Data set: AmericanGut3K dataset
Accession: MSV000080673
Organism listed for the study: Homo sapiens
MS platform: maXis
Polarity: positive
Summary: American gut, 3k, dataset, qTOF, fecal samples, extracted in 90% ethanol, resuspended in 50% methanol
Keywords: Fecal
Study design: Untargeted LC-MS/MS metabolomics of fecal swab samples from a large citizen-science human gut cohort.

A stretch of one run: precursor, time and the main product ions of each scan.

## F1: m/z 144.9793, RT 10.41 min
peak 90.9353 / 4
peak 121.9648 / 100
peak 122.9647 / 3
peak 131.9604 / 29
peak 132.9638 / 2
peak 133.9577 / 3
peak 144.9824 / 15

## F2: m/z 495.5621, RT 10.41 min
peak 87.0427 / 33
peak 135.1231 / 33
peak 158.9610 / 68
peak 161.1288 / 25
peak 242.2825 / 38
peak 243.2851 / 25
peak 244.8040 / 29
peak 257.2997 / 30
peak 267.1821 / 41
peak 308.8084 / 42
peak 376.2214 / 36
peak 409.2963 / 30
peak 435.2386 / 33
peak 435.2653 / 53
peak 461.1062 / 24
peak 469.8122 / 39
peak 492.5555 / 87
peak 493.2275 / 100
peak 493.3038 / 45
peak 493.5235 / 26

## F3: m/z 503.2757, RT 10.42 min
peak 140.0467 / 30
peak 336.9791 / 48
peak 343.1740 / 29
peak 368.9870 / 25
peak 385.2375 / 31
peak 399.2317 / 33
peak 411.2577 / 27
peak 415.2123 / 42
peak 415.2381 / 33
peak 437.2302 / 27
peak 457.2756 / 100
peak 458.2740 / 52
peak 501.3345 / 59
peak 501.3744 / 44

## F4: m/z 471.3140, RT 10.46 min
peak 170.1265 / 40
peak 205.1997 / 100
peak 230.2523 / 55
peak 243.1161 / 63
peak 304.9823 / 47
peak 319.0812 / 47
peak 340.1654 / 60
peak 348.2278 / 70
peak 386.9820 / 55
peak 425.2974 / 50
peak 454.1812 / 63
peak 468.3070 / 60
peak 469.2354 / 58
peak 469.3137 / 93
peak 469.3770 / 40

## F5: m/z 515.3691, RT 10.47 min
peak 223.0527 / 49
peak 329.2062 / 45
peak 381.3094 / 41
peak 392.7261 / 33
peak 418.3902 / 45
peak 449.1348 / 37
peak 449.9784 / 41
peak 469.2983 / 49
peak 469.3480 / 45
peak 470.3236 / 35
peak 472.2519 / 86
peak 473.2831 / 45
peak 512.3943 / 82
peak 512.5184 / 100
peak 513.3281 / 33
peak 513.5029 / 37

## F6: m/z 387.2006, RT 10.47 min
peak 273.0916 / 9
peak 319.1921 / 9
peak 323.1601 / 5
peak 339.3377 / 7
peak 341.1940 / 8
peak 367.3427 / 8
peak 385.2551 / 50
peak 385.3503 / 7
peak 387.1997 / 100

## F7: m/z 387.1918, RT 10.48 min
peak 87.0425 / 10
peak 90.9781 / 4
peak 151.0061 / 4
peak 184.8850 / 3
peak 194.9420 / 4
peak 284.1519 / 3
peak 341.1952 / 6
peak 343.2091 / 3
peak 362.0060 / 5
peak 385.2212 / 5
peak 385.2570 / 18
peak 385.2927 / 13
peak 387.1971 / 100

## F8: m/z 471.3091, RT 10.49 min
peak 306.3718 / 85
peak 386.9946 / 34
peak 404.9612 / 38
peak 424.9400 / 34
peak 448.1396 / 47
peak 451.3122 / 38
peak 453.3162 / 36
peak 453.7836 / 38
peak 468.5207 / 49
peak 469.3153 / 100

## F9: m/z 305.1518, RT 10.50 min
peak 168.9849 / 62
peak 236.9240 / 59
peak 285.2993 / 87
peak 303.1481 / 100

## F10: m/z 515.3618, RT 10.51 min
peak 175.0323 / 3
peak 226.9516 / 3
peak 231.0874 / 5
peak 256.2607 / 4
peak 283.2365 / 3
peak 303.2935 / 3
peak 329.2006 / 5
peak 445.2184 / 4
peak 446.2491 / 4
peak 459.2904 / 4
peak 467.9985 / 5
peak 470.3129 / 4
peak 489.7959 / 3
peak 496.8522 / 4
peak 512.3421 / 3
peak 512.3828 / 3
peak 512.4965 / 6
peak 513.3610 / 3
peak 515.3547 / 100

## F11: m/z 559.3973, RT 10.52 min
peak 80.9438 / 30
peak 156.9860 / 36
peak 174.1263 / 46
peak 308.2903 / 29
peak 360.7946 / 33
peak 445.2392 / 29
peak 474.2897 / 32
peak 493.2215 / 33
peak 501.3033 / 33
peak 511.3633 / 33
peak 515.3140 / 29
peak 516.3242 / 51
peak 523.4417 / 38
peak 556.3602 / 87
peak 556.4066 / 54
peak 557.3528 / 100
peak 557.4968 / 45
